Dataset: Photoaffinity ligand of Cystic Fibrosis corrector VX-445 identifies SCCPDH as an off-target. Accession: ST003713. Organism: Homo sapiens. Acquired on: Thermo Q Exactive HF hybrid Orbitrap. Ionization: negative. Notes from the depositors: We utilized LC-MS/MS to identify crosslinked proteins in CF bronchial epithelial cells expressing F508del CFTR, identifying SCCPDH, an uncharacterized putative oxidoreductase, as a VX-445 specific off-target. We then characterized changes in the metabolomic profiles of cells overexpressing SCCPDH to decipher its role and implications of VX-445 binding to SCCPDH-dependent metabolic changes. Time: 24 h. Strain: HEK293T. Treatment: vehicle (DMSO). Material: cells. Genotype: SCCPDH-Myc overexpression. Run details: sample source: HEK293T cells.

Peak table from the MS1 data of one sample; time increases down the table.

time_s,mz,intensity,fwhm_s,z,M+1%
108,559.021,2.3e4,6,-,-
108,164.996,2.3e4,16,-,-
108,197.003,2.3e4,23,-,-
108,541.013,2.2e4,10,-,-
108,563.016,2.2e4,30,-,-
108,683.035,2.2e4,3,-,-
108,348.993,2.2e4,29,-,-
108,573.020,2.1e4,12,-,-
108,249.019,2.1e4,9,-,-
108,281.070,1.0e5,5,-,-
108,82.954,8.1e4,5,-,-
108,345.018,6.5e4,6,-,-
108,134.865,5.7e4,32,-,-
108,285.001,4.3e4,8,-,-
108,124.990,4.1e4,4,-,-
108,333.018,3.6e4,27,-,-
108,298.996,2.6e4,17,-,-
108,391.024,2.4e4,6,-,-
108,131.034,1.4e5,2,-,-
108,513.176,5.5e4,4,-,-
108,232.932,3.8e4,7,-,-
108,180.033,3.4e4,4,-,-
108,283.067,3.3e4,5,-,-
108,432.027,3.2e4,4,-,-
108,252.994,2.9e4,6,-,-
108,440.998,2.7e4,22,-,-
108,525.019,2.5e4,19,-,-
109,142.992,2.9e4,29,-,-
109,526.165,2.7e4,3,-,-
109,267.010,4.2e4,9,-,-
109,245.103,3.1e4,3,-,-
109,296.997,2.3e4,19,-,-
109,448.209,2.2e4,2,-,-
109,132.990,2.2e4,26,-,-
109,301.012,2.9e4,32,-,-
109,145.007,2.1e4,23,-,-
110,132.867,1.5e5,40,-,-
110,375.156,2.6e4,6,-,-
110,212.998,2.4e4,6,-,-
110,597.019,2.2e4,54,-,-
110,438.167,4.5e4,3,-,-
110,153.981,2.2e4,6,-,-
110,106.040,9.9e4,1,-,-
110,158.081,3.3e4,6,-,-
110,109.040,2.5e4,16,-,-
111,353.049,1.4e5,13,1,21
111,170.045,3.1e4,4,-,-
112,189.076,2.7e4,4,-,-
112,144.066,4.9e4,4,-,-
112,160.841,2.1e4,3,-,-
113,342.088,4.3e4,10,-,-
113,162.838,3.0e4,4,-,-
113,173.045,4.6e4,4,-,-
114,197.807,3.6e4,3,-,-
114,187.860,6.0e4,2,-,-
114,141.867,2.5e4,2,-,-
114,189.857,3.7e4,2,-,-
114,195.810,3.3e4,3,-,-
114,199.805,2.4e4,2,-,-
115,106.040,1.3e5,2,-,-
116,134.864,8.9e4,30,-,-
116,236.093,8.8e4,7,-,-
116,245.903,4.6e4,2,-,-
116,134.894,3.9e4,11,-,-
116,201.996,3.8e4,5,-,-
116,479.016,2.4e4,29,-,-
116,308.089,2.1e4,6,-,-
116,99.009,9.5e4,4,-,-
116,185.006,2.3e4,6,-,-
116,429.000,2.2e4,22,-,-
117,171.066,7.2e4,5,-,-
117,233.934,5.0e4,5,-,-
117,298.930,4.0e4,6,-,-
117,127.076,2.7e4,4,-,-
117,577.032,2.2e4,28,-,-
117,245.903,6.3e4,1,-,-
117,216.944,4.6e4,5,-,-
117,159.886,4.4e4,10,-,-
117,186.905,2.3e4,11,-,-
117,110.975,1.6e5,11,-,-
118,178.050,5.1e4,6,-,-
118,136.862,4.0e4,11,-,-
118,165.019,6.5e4,4,-,-
118,246.895,7.6e4,9,-,-
118,248.893,2.7e4,7,-,-
118,161.913,7.7e4,8,-,-
119,106.040,1.1e5,2,-,-
119,243.906,2.9e4,5,-,-
119,248.922,1.1e5,12,-,-
119,247.898,3.4e4,9,-,-
119,137.035,1.1e5,8,-,-
119,245.902,8.6e4,4,-,-
119,244.896,8.5e4,8,-,-
119,242.896,2.5e4,8,-,-
120,239.903,1.4e5,8,-,-
120,213.916,5.0e4,9,-,-
120,246.891,2.1e4,7,-,-
120,249.892,6.4e4,9,-,-
120,332.997,2.5e4,6,-,-
120,103.920,1.4e5,9,-,-
